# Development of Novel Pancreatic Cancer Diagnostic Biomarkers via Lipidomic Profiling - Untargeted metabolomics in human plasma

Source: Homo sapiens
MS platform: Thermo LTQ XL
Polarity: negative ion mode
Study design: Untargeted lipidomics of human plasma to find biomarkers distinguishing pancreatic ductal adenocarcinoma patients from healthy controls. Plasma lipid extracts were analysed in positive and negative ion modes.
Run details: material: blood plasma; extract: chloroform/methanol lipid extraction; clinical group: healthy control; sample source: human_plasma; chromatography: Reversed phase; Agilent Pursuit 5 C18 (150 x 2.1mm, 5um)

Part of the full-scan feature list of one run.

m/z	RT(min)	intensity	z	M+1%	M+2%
580.5	6.61	2.3e4	-	-	-
733.5	6.66	5.2e4	1	48	-
774.5	6.66	2.4e4	-	-	-
138.0	6.74	2.3e4	-	-	-
800.5	6.75	3.5e4	-	-	-
383.4	6.75	1.4e4	-	-	-
219.0	6.75	1.4e4	-	-	-
824.5	6.83	1.5e5	1	47	-
250.1	6.83	7.0e4	-	-	-
155.0	6.83	4.6e4	-	-	-
129.0	6.83	2.5e4	-	-	-
111.0	6.83	1.9e4	-	-	-
115.2	6.83	1.1e4	-	-	-
233.2	6.84	1.0e4	-	-	-
239.1	6.86	1.5e4	-	-	-
249.0	6.90	1.5e4	-	-	-
850.6	6.91	1.3e4	-	-	-
800.5	6.94	4.4e4	1	49	-
826.6	6.94	3.0e4	-	-	-
115.2	6.96	1.5e4	-	-	-
145.8	6.96	1.3e4	-	-	-
815.5	6.97	1.3e4	-	-	-
747.6	7.01	3.6e5	1	41	10
737.5	7.02	8.8e3	-	-	-
91.0	7.06	1.7e4	-	-	-
850.6	7.13	1.3e5	1	48	15
762.5	7.14	1.6e4	-	-	-
776.5	7.20	4.1e4	1	43	-
103.0	7.20	3.7e4	-	-	-
773.6	7.20	2.3e4	-	-	-
251.1	7.21	8.4e3	-	-	-
239.1	7.22	9.0e3	-	-	-
233.2	7.24	1.0e4	-	-	-
582.5	7.25	3.4e4	1	32	-
826.6	7.29	1.5e5	1	53	14
115.2	7.29	1.1e4	-	-	-
145.9	7.29	8.7e3	-	-	-
163.0	7.29	7.8e3	-	-	-
852.6	7.37	1.7e4	1	55	-
802.6	7.41	2.1e5	1	47	13
129.0	7.41	2.7e4	-	-	-
111.0	7.56	2.4e4	-	-	-
159.1	7.59	1.2e4	-	-	-
251.1	7.59	1.1e4	-	-	-
138.0	7.59	1.1e4	-	-	-
239.1	7.60	1.4e4	-	-	-
344.0	7.60	1.2e4	-	-	-
115.2	7.60	1.0e4	-	-	-
163.0	7.60	9.8e3	-	-	-
810.6	7.67	1.1e4	-	-	-
852.6	7.68	2.7e4	1	55	-
828.6	7.70	6.6e4	1	52	-
722.5	7.76	4.6e4	1	44	-
141.0	7.78	1.8e4	-	-	-
469.3	7.81	4.2e4	-	-	-
748.5	7.82	1.1e5	1	46	-
495.3	7.82	6.0e4	1	29	-
115.1	7.83	1.9e4	-	-	-
159.0	7.84	2.3e4	-	-	-
113.0	7.86	1.9e6	1	2	-
181.0	7.87	8.3e4	-	-	-
249.0	7.87	5.2e4	-	-	-
130.0	7.87	5.0e4	-	-	-
157.0	7.87	4.9e4	-	-	-
698.5	7.87	3.8e4	-	-	-
127.0	7.87	3.7e4	-	-	-
293.2	7.87	1.9e4	-	-	-
581.5	7.89	2.8e4	-	-	-
111.0	7.89	2.1e4	-	-	-
344.0	7.89	1.8e4	-	-	-
812.6	7.94	2.1e4	-	-	-
816.6	7.96	1.3e4	-	-	-
175.0	7.96	1.1e4	-	-	-
775.6	8.01	6.8e4	1	49	-
838.6	8.01	1.3e4	-	-	-
239.1	8.01	1.1e4	-	-	-
778.6	8.05	2.0e4	-	-	-
878.6	8.06	2.8e4	1	56	-
804.6	8.15	1.6e5	1	48	13
129.0	8.15	3.3e4	-	-	-
103.0	8.15	3.2e4	-	-	-
233.2	8.24	1.0e4	-	-	-
854.6	8.34	6.1e4	1	56	-
115.2	8.41	9.8e3	-	-	-
251.1	8.41	8.8e3	-	-	-
239.1	8.41	8.6e3	-	-	-
830.6	8.55	1.2e5	1	48	15
91.0	8.55	1.6e4	-	-	-
145.8	8.56	8.0e3	-	-	-
250.1	8.60	5.6e4	-	-	-
175.0	8.72	1.7e4	-	-	-
316.9	8.76	1.9e4	-	-	-
130.0	8.76	1.2e4	-	-	-
788.6	8.76	1.2e4	-	-	-
239.0	8.76	1.1e4	-	-	-
750.5	8.84	2.0e4	-	-	-
818.6	8.84	1.1e4	-	-	-
239.1	8.89	1.3e4	-	-	-
91.0	8.89	1.2e4	-	-	-
856.6	8.92	4.7e4	1	51	-
